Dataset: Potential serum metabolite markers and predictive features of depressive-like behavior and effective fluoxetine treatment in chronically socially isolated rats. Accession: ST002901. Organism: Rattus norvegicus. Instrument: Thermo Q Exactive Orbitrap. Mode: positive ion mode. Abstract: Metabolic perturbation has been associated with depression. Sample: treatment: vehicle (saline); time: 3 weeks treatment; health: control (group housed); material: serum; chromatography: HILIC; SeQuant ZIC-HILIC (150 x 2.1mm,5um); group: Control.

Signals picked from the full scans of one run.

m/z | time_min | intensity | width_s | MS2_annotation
302.1339 | 16.75 | 2.5e6 | 13 | C12H20N3O6+
84.0805 | 16.81 | 8.3e6 | 10 |
81.0446 | 16.81 | 5.3e6 | 26 |
100.0755 | 16.81 | 3.5e6 | 26 |
147.1126 | 16.86 | 3.4e8 | 16 |
130.0861 | 16.86 | 1.8e8 | 16 | C6H12NO2+
83.0602 | 16.86 | 7.2e7 | 23 | C4H7N2+
148.1158 | 16.86 | 2.3e7 | 16 |
131.0894 | 16.86 | 1.2e7 | 16 |
155.1266 | 16.86 | 1.1e7 | 16 |
129.1020 | 16.86 | 6.3e6 | 16 |
137.1032 | 16.86 | 5.2e6 | 16 |
84.0806 | 16.92 | 2.0e7 | 13 |
83.0603 | 17.08 | 5.6e7 | 13 | C4H7N2+
246.1806 | 17.08 | 8.1e6 | 13 |
81.0447 | 17.14 | 4.7e6 | 27 |
241.1289 | 17.14 | 2.6e6 | 13 | C10H17N4O3+
95.0602 | 17.14 | 1.8e6 | 63 | C5H7N2+
118.0861 | 17.14 | 1.7e6 | 53 |
70.0651 | 17.19 | 1.7e6 | 10 |
133.0969 | 17.25 | 4.8e7 | 17 |
116.0704 | 17.25 | 2.4e7 | 17 |
115.0864 | 17.25 | 5.0e6 | 17 | C5H11N2O+
100.0755 | 17.25 | 4.7e6 | 20 | C5H10NO+
134.1002 | 17.25 | 2.8e6 | 13 |
189.1595 | 17.30 | 8.0e7 | 17 | Nepsilon,nepsilon,nepsilon-trimethyllysine, C9H20N2O2 [M+H]+
100.0756 | 17.86 | 3.9e6 | 14 | C5H10NO+
74.0964 | 17.86 | 2.7e6 | 24 |
81.0447 | 17.97 | 4.4e6 | 67 |
309.1650 | 18.14 | 2.7e6 | 13 |
100.0756 | 18.25 | 4.8e6 | 27 | C5H10NO+
83.0603 | 18.47 | 4.8e7 | 23 |
81.0448 | 18.81 | 3.8e6 | 23 |
84.0636 | 18.86 | 2.3e6 | 53 |
74.0964 | 18.91 | 2.7e6 | 17 |
238.0989 | 19.03 | 6.5e6 | 849 | Ketamine, C13H16ClNO [M+H]+
74.0964 | 19.03 | 3.1e6 | 17 |
123.0853 | 19.03 | 2.3e6 | 180 |
81.0447 | 19.30 | 3.8e6 | 47 |
74.0964 | 19.53 | 2.5e6 | 27 |
